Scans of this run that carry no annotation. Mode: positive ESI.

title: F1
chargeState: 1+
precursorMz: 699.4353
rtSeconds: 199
mz_array: [219.081, 229.074, 251.096, 269.106, 333.173, 351.184, 369.195, 387.205, 410.220]
intensity_array: [0.04, 0.11, 0.05, 0.23, 0.18, 0.23, 1.00, 0.24, 0.04]

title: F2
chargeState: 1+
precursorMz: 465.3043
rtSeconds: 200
mz_array: [55.947, 129.971, 143.823, 184.845, 219.080, 296.157, 465.305]
intensity_array: [0.04, 0.04, 0.05, 0.04, 0.18, 0.12, 1.00]

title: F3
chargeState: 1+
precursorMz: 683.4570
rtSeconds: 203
mz_array: [213.097, 215.112, 225.133, 231.108, 243.144, 253.128, 271.139, 303.316, 317.195, 335.207, 353.217, 371.228]
intensity_array: [0.12, 0.05, 0.05, 0.12, 0.14, 0.41, 0.22, 0.05, 0.19, 0.67, 1.00, 0.41]

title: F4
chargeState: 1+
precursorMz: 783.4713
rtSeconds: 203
mz_array: [87.050, 219.067, 219.091, 303.323, 309.900, 327.196, 350.894, 389.982, 621.423, 783.472]
intensity_array: [0.04, 0.11, 0.05, 0.05, 0.03, 0.03, 0.03, 0.03, 0.10, 1.00]

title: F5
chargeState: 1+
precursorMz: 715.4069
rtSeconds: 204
mz_array: [229.052, 245.047, 257.083, 267.068, 285.078, 308.094, 349.146, 367.157, 385.166]
intensity_array: [0.12, 0.40, 0.06, 1.00, 0.42, 0.05, 0.28, 0.24, 0.10]

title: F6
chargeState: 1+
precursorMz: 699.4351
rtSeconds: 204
mz_array: [229.075, 251.095, 269.106, 333.174, 351.184, 369.195, 387.205]
intensity_array: [0.10, 0.04, 0.23, 0.12, 0.16, 1.00, 0.11]

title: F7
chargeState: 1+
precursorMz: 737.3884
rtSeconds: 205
mz_array: [78.959, 219.078, 256.285, 267.029, 289.015, 289.050, 353.229, 389.134, 407.151, 572.384]
intensity_array: [0.05, 0.17, 0.05, 0.12, 0.08, 1.00, 0.25, 0.10, 0.05, 0.06]

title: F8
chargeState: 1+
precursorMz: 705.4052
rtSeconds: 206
mz_array: [217.080, 219.083, 253.056, 271.061, 275.076, 283.060, 293.086, 339.143, 357.155, 375.163, 375.211, 389.142, 411.163, 429.174]
intensity_array: [0.09, 0.17, 0.15, 0.16, 0.12, 0.54, 0.11, 0.11, 0.12, 0.21, 1.00, 0.12, 0.09, 0.09]

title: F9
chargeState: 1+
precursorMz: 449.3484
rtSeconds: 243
mz_array: [57.071, 74.097, 293.186, 302.186, 376.259]
intensity_array: [0.10, 0.92, 0.05, 0.09, 1.00]

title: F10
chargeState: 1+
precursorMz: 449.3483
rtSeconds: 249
mz_array: [57.071, 74.097, 293.186, 302.186, 376.259]
intensity_array: [0.12, 1.00, 0.05, 0.09, 1.00]

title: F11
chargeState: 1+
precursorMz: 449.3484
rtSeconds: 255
mz_array: [57.071, 74.097, 293.186, 302.186, 376.259]
intensity_array: [0.11, 0.94, 0.05, 0.08, 1.00]

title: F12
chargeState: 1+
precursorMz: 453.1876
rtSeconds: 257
mz_array: [59.050, 74.097, 75.100, 87.049, 107.085, 303.349, 380.266, 453.190]
intensity_array: [0.07, 0.10, 0.07, 0.05, 0.05, 0.12, 0.08, 1.00]

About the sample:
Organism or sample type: Staphylococcus
Mass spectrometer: Q Exactive HF
Preparation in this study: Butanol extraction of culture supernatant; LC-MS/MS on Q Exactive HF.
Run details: medium: BM
Data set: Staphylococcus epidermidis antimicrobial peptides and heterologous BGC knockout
